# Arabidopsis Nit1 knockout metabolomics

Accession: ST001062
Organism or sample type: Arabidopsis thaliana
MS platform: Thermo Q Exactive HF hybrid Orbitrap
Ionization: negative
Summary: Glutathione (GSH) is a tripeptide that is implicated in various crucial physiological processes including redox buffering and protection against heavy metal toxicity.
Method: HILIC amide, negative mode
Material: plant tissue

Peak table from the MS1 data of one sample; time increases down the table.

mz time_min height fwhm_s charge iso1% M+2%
93.972 6.24 2.0e6 3 - - -
122.975 6.24 1.5e6 3 - - -
81.952 6.24 1.2e6 3 - - -
97.278 6.24 1.2e6 4 - - -
533.145 6.24 1.1e6 3 - - -
197.248 6.24 5.1e5 2 - - -
97.276 6.25 3.1e6 4 - - -
190.787 6.25 2.5e6 6 - - -
197.395 6.25 2.2e6 6 - - -
106.980 6.25 1.1e6 3 - - -
191.797 6.25 5.3e5 6 - - -
193.308 6.25 4.4e6 3 - - -
194.793 6.25 4.3e6 3 - - -
63.961 6.25 3.4e5 3 - - -
293.975 6.28 4.1e6 3 1 13 -
534.129 6.28 3.8e6 10 1 21 -
194.065 6.28 2.7e6 2 - - -
562.163 6.28 1.1e6 2 - - -
530.082 6.28 1.1e6 2 - - -
560.181 6.28 7.2e5 2 - - -
376.074 6.28 6.5e5 3 - - -
196.340 6.28 6.3e5 6 - - -
96.519 6.28 4.7e5 4 - - -
80.964 6.28 3.8e5 2 - - -
374.077 6.29 1.2e6 4 - - -
368.066 6.29 1.0e6 3 - - -
128.034 6.30 4.4e6 2 - - -
194.095 6.30 4.4e6 3 - - -
193.997 6.30 3.5e6 3 - - -
223.025 6.30 1.5e6 9 - - -
100.932 6.30 1.4e6 6 - - -
384.061 6.30 6.6e5 5 - - -
115.920 6.30 6.0e5 6 - - -
666.245 6.31 1.7e6 3 - - -
365.124 6.31 1.2e6 3 - - -
433.158 6.31 7.7e5 3 - - -
473.203 6.31 7.2e5 3 1 29 -
300.094 6.32 1.0e6 2 - - -
133.050 6.32 8.9e5 3 - - -
231.932 6.32 8.0e5 13 - - -
99.007 6.32 5.2e5 3 - - -
223.134 6.32 3.5e5 2 - - -
144.922 6.32 3.2e5 18 - - -
173.925 6.32 2.8e5 1 - - -
142.997 6.32 4.7e5 3 - - -
278.011 6.32 3.3e5 9 - - -
115.002 6.33 2.8e5 3 - - -
411.088 6.34 1.7e6 9 - - -
427.062 6.34 1.2e6 9 - - -
166.050 6.34 5.9e5 3 - - -
615.247 6.34 4.1e5 3 - - -
89.023 6.34 4.1e5 5 - - -
328.104 6.34 4.0e5 2 - - -
71.012 6.34 3.1e5 9 - - -
404.087 6.34 3.0e5 3 - - -
415.124 6.34 2.7e5 3 - - -
514.157 6.35 3.4e6 2 1 25 -
468.151 6.35 1.4e6 2 1 21 -
133.050 6.35 1.0e6 2 - - -
531.100 6.35 7.1e5 6 - - -
142.998 6.35 6.3e5 3 - - -
693.220 6.35 6.2e5 2 1 23 -
544.168 6.35 4.4e5 2 - - -
132.867 6.35 4.3e5 11 - - -
531.147 6.35 3.4e5 2 - - -
361.114 6.35 2.8e5 3 - - -
99.008 6.37 5.7e5 3 - - -
189.030 6.37 3.8e5 3 - - -
490.160 6.37 3.5e5 3 - - -
666.245 6.38 2.4e6 2 1 33 -
427.198 6.38 1.3e6 3 1 21 -
473.203 6.38 7.3e5 2 1 27 -
534.183 6.38 5.2e5 3 1 23 -
471.187 6.38 4.4e5 3 1 29 -
682.240 6.38 4.9e5 3 1 36 -
139.984 6.39 4.3e5 3 - - -
617.263 6.40 2.3e6 3 1 40 9
481.060 6.40 1.9e6 2 1 19 7
475.219 6.40 1.2e6 2 1 22 -
812.320 6.40 1.0e6 3 1 55 17
129.018 6.40 9.2e5 9 - - -
668.261 6.40 8.0e5 3 1 28 6
242.052 6.40 6.9e5 14 - - -
99.008 6.40 6.9e5 2 - - -
101.023 6.40 5.5e5 9 - - -
179.055 6.40 5.1e5 14 1 6 -
428.087 6.40 4.8e5 3 - - -
612.234 6.40 4.0e5 2 1 21 -
262.037 6.40 3.8e5 9 - - -
89.023 6.40 3.7e5 2 - - -
536.199 6.40 3.2e5 4 1 23 -
419.193 6.40 3.0e5 3 - - -
373.187 6.40 3.0e5 3 - - -
423.094 6.41 3.8e6 4 1 15 5
142.998 6.41 7.8e5 3 - - -
335.135 6.42 1.5e6 2 1 15 -
528.176 6.42 1.4e6 3 1 25 -
517.171 6.42 3.0e5 2 - - -
258.062 6.42 1.2e6 4 1 13 -
228.037 6.42 1.1e6 9 1 7 -
396.115 6.42 6.1e5 2 1 16 -
240.051 6.42 2.9e5 5 1 14 -
144.029 6.43 1.3e6 2 - - -
429.213 6.43 4.6e5 4 1 28 -
91.002 6.44 1.8e6 34 - - -
213.078 6.44 3.4e5 16 - - -
500.157 6.45 7.3e5 3 1 28 -
327.130 6.45 6.4e5 3 1 15 -
546.177 6.46 3.9e6 3 1 24 4
351.120 6.46 3.2e6 2 1 17 3
144.029 6.46 2.9e6 3 1 6 -
414.116 6.46 2.1e6 3 1 18 3
473.167 6.46 9.2e5 3 1 26 3
336.058 6.46 8.3e5 3 1 14 -
323.135 6.46 5.5e5 2 1 14 -
100.003 6.46 4.9e5 4 - - -
429.177 6.46 4.6e5 3 1 26 -
695.214 6.46 3.4e5 4 1 41 11
668.224 6.46 2.8e5 3 1 27 -
166.017 6.46 1.1e6 3 1 5 5
331.050 6.46 8.5e5 14 1 19 -
99.008 6.46 7.8e5 4 - - -
223.097 6.46 6.0e5 3 1 10 -
101.023 6.46 5.3e5 5 1 5 -
179.107 6.46 3.1e5 3 - - -
129.018 6.47 8.5e5 5 - - -
473.203 6.47 4.5e5 6 1 23 -
325.078 6.47 3.2e5 13 - - -
666.245 6.47 2.8e5 2 1 34 -
252.147 6.50 5.4e5 3 - - -
112.984 6.50 3.1e5 15 - - -
214.880 6.50 5.1e5 14 - - -
369.083 6.51 1.3e6 3 1 17 2
264.088 6.51 1.1e6 3 1 13 -
236.005 6.52 1.8e6 15 - - -
189.857 6.52 5.2e5 6 - - -
146.965 6.52 2.6e5 4 - - -
404.069 6.53 5.1e5 3 1 15 -
133.050 6.53 1.6e6 8 - - -
187.860 6.53 8.8e5 7 - - -
279.027 6.53 4.8e5 7 1 7 -
442.129 6.54 4.6e5 2 - - -
310.068 6.54 3.3e5 2 - - -
343.067 6.54 2.6e5 3 - - -
255.822 6.55 2.4e6 3 - - -
257.819 6.55 2.1e6 3 - - -
546.177 6.55 7.0e5 2 1 28 -
259.816 6.55 6.6e5 3 - - -
414.116 6.55 5.2e5 2 1 20 -
193.815 6.55 4.9e5 3 - - -
261.892 6.55 2.6e5 3 - - -
172.842 6.55 2.6e5 2 - - -
205.839 6.56 1.3e6 3 - - -
153.868 6.56 1.2e6 5 - - -
207.836 6.56 1.1e6 3 - - -
179.840 6.56 3.8e5 1 - - -
181.837 6.56 3.5e5 1 - - -
125.872 6.56 3.0e5 3 - - -
209.833 6.56 2.8e5 3 - - -
172.061 6.56 2.8e5 6 - - -
129.018 6.57 2.5e6 3 - - -
96.959 6.57 5.9e5 1 - - -
132.867 6.57 5.3e5 6 - - -
310.034 6.57 2.8e5 2 - - -
111.008 6.57 2.6e6 2 - - -
247.072 6.57 2.3e6 5 1 13 -
285.062 6.57 7.3e5 3 1 16 -
387.097 6.57 7.1e5 2 1 20 -
572.061 6.57 4.3e5 2 - - -
96.968 6.57 3.5e5 1 - - -
87.780 6.57 2.9e5 2 - - -
160.039 6.57 2.8e5 5 - - -
307.061 6.57 2.7e5 2 - - -
61.987 6.58 4.0e6 3 - - -
354.156 6.58 1.5e6 2 1 24 -
123.026 6.58 1.1e6 2 - - -
548.178 6.58 8.9e5 2 - - -
371.099 6.58 8.9e5 3 - - -
717.218 6.58 7.4e5 2 1 29 -
123.029 6.58 5.5e5 2 - - -
226.986 6.58 5.4e5 4 - - -
133.013 6.58 5.4e5 3 - - -
321.109 6.58 4.4e5 3 - - -
227.059 6.58 4.4e5 3 - - -
496.097 6.58 4.3e5 2 - - -
256.046 6.58 4.0e5 3 - - -
550.063 6.58 3.5e5 3 - - -
233.030 6.58 3.1e5 4 - - -
279.051 6.58 2.9e5 2 - - -
471.151 6.59 2.3e6 2 1 25 -
228.037 6.59 1.5e6 3 - - -
85.028 6.59 1.1e6 4 - - -
162.841 6.59 7.7e5 3 - - -
164.839 6.59 6.2e5 4 - - -
250.094 6.59 4.7e5 3 - - -
609.147 6.59 4.7e5 3 1 26 -
427.161 6.60 4.2e6 3 1 22 3
263.023 6.60 3.8e6 2 1 7 -
317.101 6.60 2.6e6 3 1 12 31
215.032 6.60 2.3e6 4 1 7 35
71.012 6.60 1.1e6 6 - - -
214.072 6.60 7.6e5 3 - - -
185.031 6.60 6.2e5 4 - - -
135.894 6.60 6.2e5 7 - - -
70.945 6.60 4.9e5 2 - - -
226.932 6.60 3.4e5 6 - - -
172.957 6.60 3.2e5 6 - - -
345.096 6.60 2.6e5 3 - - -
92.927 6.60 1.7e6 2 - - -
273.075 6.60 1.6e6 2 1 13 29
96.968 6.60 1.0e6 5 - - -
80.974 6.60 8.1e5 2 - - -
183.015 6.60 6.1e5 6 - - -
181.017 6.60 5.4e5 5 - - -
156.846 6.60 4.2e5 5 - - -
179.038 6.60 4.0e5 3 - - -
128.891 6.60 3.4e5 5 - - -
367.094 6.61 1.5e6 3 1 25 -
373.081 6.61 1.1e6 3 1 19 26
163.024 6.61 8.7e5 5 - - -
219.014 6.61 8.4e5 6 1 5 -
213.052 6.61 5.2e5 2 - - -
341.114 6.61 4.2e5 5 - - -
351.156 6.61 4.0e5 4 - - -
130.888 6.61 3.9e5 5 - - -
103.002 6.61 3.7e5 4 - - -
99.925 6.61 3.6e5 3 - - -
189.051 6.61 3.4e5 3 - - -
477.260 6.61 3.4e5 2 - - -
385.114 6.61 3.3e5 2 - - -
252.074 6.61 3.2e5 2 - - -
132.922 6.61 3.1e5 5 - - -
82.953 6.61 2.8e5 6 - - -
220.028 6.62 6.3e5 3 - - -
72.942 6.62 5.7e5 3 - - -
82.971 6.63 4.8e5 4 - - -
100.003 6.63 5.2e5 6 - - -
191.034 6.63 3.1e5 3 - - -
72.942 6.64 6.5e5 2 - - -
353.172 6.64 5.9e5 4 1 14 -
179.107 6.64 4.9e5 6 1 14 -
389.124 6.64 2.6e5 4 1 21 -
70.945 6.65 8.8e5 4 - - -
115.002 6.65 5.6e5 7 - - -
441.117 6.65 3.9e5 2 - - -
341.124 6.65 3.6e5 2 - - -
174.946 6.65 2.8e5 5 - - -
92.927 6.66 2.7e6 3 - - -
405.078 6.66 9.1e5 2 - - -
176.074 6.66 7.6e5 2 - - -
406.076 6.66 5.5e5 2 - - -
274.108 6.66 5.0e5 2 - - -
132.044 6.66 4.6e5 2 - - -
551.177 6.66 3.7e5 2 - - -
274.084 6.66 3.7e5 2 - - -
236.929 6.66 2.8e5 2 - - -
117.018 6.67 4.1e6 2 - - -
111.008 6.67 3.9e6 2 1 5 -
164.835 6.67 3.8e6 3 - - -
505.136 6.67 3.7e6 5 1 23 -
71.012 6.67 2.8e6 2 - - -
183.029 6.67 2.5e6 2 - - -
208.934 6.67 2.5e6 2 - - -
112.987 6.67 2.2e6 7 - - -
109.028 6.67 2.1e6 2 - - -
94.924 6.67 2.0e6 3 - - -
775.188 6.67 1.8e6 2 1 30 36
161.045 6.67 1.8e6 3 1 8 -
210.982 6.67 1.8e6 2 1 9 -
85.028 6.67 1.7e6 2 - - -
289.130 6.67 1.6e6 2 1 20 -
210.931 6.67 1.5e6 2 - - -
175.024 6.67 1.5e6 3 - - -
136.891 6.67 1.4e6 10 - - -
145.013 6.67 1.2e6 4 - - -
182.031 6.67 1.2e6 2 - - -
369.096 6.67 1.1e6 2 - - -
108.901 6.67 1.1e6 2 - - -
214.996 6.67 1.0e6 3 - - -
447.151 6.67 1.0e6 2 - - -
172.007 6.67 1.0e6 2 - - -
100.932 6.67 1.0e6 5 - - -
277.068 6.67 9.5e5 2 - - -
403.161 6.67 8.9e5 2 1 15 -
158.846 6.67 8.8e5 2 - - -
354.156 6.67 8.8e5 2 1 24 -
226.012 6.67 8.7e5 3 - - -
181.017 6.67 8.1e5 3 - - -
204.030 6.67 8.0e5 2 - - -
120.011 6.67 8.0e5 2 - - -
83.013 6.67 7.9e5 2 - - -
147.029 6.67 7.7e5 6 - - -
188.092 6.67 7.7e5 3 - - -
335.135 6.67 7.6e5 2 - - -
87.007 6.67 6.9e5 7 - - -
190.035 6.67 6.5e5 2 - - -
313.045 6.67 6.1e5 2 - - -
252.008 6.67 6.0e5 2 - - -
112.039 6.67 5.4e5 5 - - -
265.065 6.67 5.3e5 2 - - -
277.122 6.67 5.2e5 2 - - -
139.039 6.67 4.6e5 1 - - -
194.905 6.67 4.6e5 2 - - -
368.093 6.67 4.5e5 3 - - -
337.141 6.67 4.1e5 2 - - -
239.092 6.67 4.1e5 2 - - -
189.070 6.67 4.0e5 2 - - -
170.832 6.67 3.9e5 3 - - -
154.849 6.67 3.9e5 6 - - -
165.040 6.67 3.8e5 3 - - -
216.993 6.67 3.7e5 3 - - -
245.043 6.67 3.7e5 6 - - -
135.029 6.67 3.5e5 2 - - -
242.103 6.67 3.4e5 2 - - -
349.187 6.67 3.3e5 3 - - -
457.245 6.67 3.2e5 2 - - -
185.022 6.67 3.2e5 5 - - -
168.835 6.67 3.2e5 2 - - -
189.076 6.67 2.9e5 2 - - -
132.899 6.67 2.9e5 10 - - -
96.921 6.67 2.8e5 3 - - -
132.029 6.67 2.7e5 4 - - -
228.009 6.67 2.6e5 3 - - -
120.995 6.67 2.6e5 2 - - -
345.083 6.67 3.0e6 2 - - -
221.030 6.67 2.8e6 2 - - -
254.015 6.67 2.4e6 4 - - -
100.003 6.67 2.3e6 4 1 3 -
101.023 6.67 1.9e6 3 - - -
203.056 6.67 1.7e6 2 - - -
355.104 6.67 1.7e6 2 1 18 -
71.265 6.67 1.7e6 2 - - -
408.079 6.67 1.6e6 2 - - -
259.082 6.67 1.6e6 2 - - -
108.021 6.67 1.5e6 2 - - -
72.992 6.67 1.4e6 3 - - -
153.868 6.67 1.4e6 4 - - -
149.045 6.67 1.4e6 2 - - -
223.025 6.67 1.3e6 3 - - -
366.096 6.67 1.3e6 2 - - -
311.071 6.67 1.3e6 2 1 32 -
143.034 6.67 1.2e6 2 - - -
535.146 6.67 1.1e6 2 1 31 -
378.156 6.67 1.1e6 2 1 18 -
517.183 6.67 1.1e6 2 1 32 -
548.178 6.67 9.9e5 3 1 28 -
263.077 6.67 9.9e5 2 - - -
71.266 6.67 9.1e5 2 - - -
338.089 6.67 8.6e5 2 - - -
155.865 6.67 8.4e5 4 - - -
540.140 6.67 7.6e5 2 - - -
152.011 6.67 7.6e5 2 - - -
125.023 6.67 7.4e5 2 - - -
499.219 6.67 6.3e5 3 - - -
113.023 6.67 6.3e5 3 - - -
341.088 6.67 6.1e5 2 - - -
309.083 6.67 5.8e5 2 - - -
245.007 6.67 5.7e5 2 - - -
245.067 6.67 5.6e5 2 - - -
231.064 6.67 5.4e5 2 - - -
216.051 6.67 5.3e5 3 - - -
73.028 6.67 5.1e5 2 - - -
233.031 6.67 4.6e5 2 - - -
419.110 6.67 4.6e5 3 - - -
267.982 6.67 4.2e5 2 - - -
319.031 6.67 3.7e5 2 - - -
134.864 6.67 3.7e5 5 - - -
236.005 6.67 3.6e5 4 - - -
108.018 6.67 3.4e5 2 - - -
200.056 6.67 3.3e5 3 - - -
395.146 6.67 3.2e5 1 - - -
563.177 6.67 3.2e5 2 - - -
331.050 6.67 3.0e5 3 - - -
377.146 6.67 3.0e5 2 - - -
221.903 6.67 2.9e5 2 - - -
166.832 6.67 2.9e5 3 - - -
231.098 6.67 2.9e5 2 - - -
513.089 6.67 2.8e5 1 - - -
247.046 6.67 2.8e5 3 - - -
131.034 6.67 2.7e5 3 - - -
289.057 6.67 2.7e5 2 - - -
392.104 6.67 2.6e5 3 - - -
241.047 6.67 2.6e5 4 - - -
99.008 6.68 3.8e6 3 1 9 2
571.131 6.68 3.4e6 2 - - -
348.057 6.68 3.4e6 3 1 16 -
257.819 6.68 1.9e6 3 - - -
480.118 6.68 1.8e6 2 - - -
255.822 6.68 1.7e6 3 - - -
631.153 6.68 1.3e6 2 - - -
259.816 6.68 7.2e5 3 - - -
541.193 6.68 2.9e5 2 - - -
155.034 6.68 2.6e5 2 - - -
477.089 6.69 2.5e6 3 1 17 3
201.801 6.69 1.2e6 4 - - -
231.931 6.69 6.5e5 3 - - -
193.815 6.69 5.4e5 3 - - -
445.904 6.69 3.8e5 2 - - -
447.900 6.69 3.7e5 2 - - -
453.213 6.69 3.6e5 3 - - -
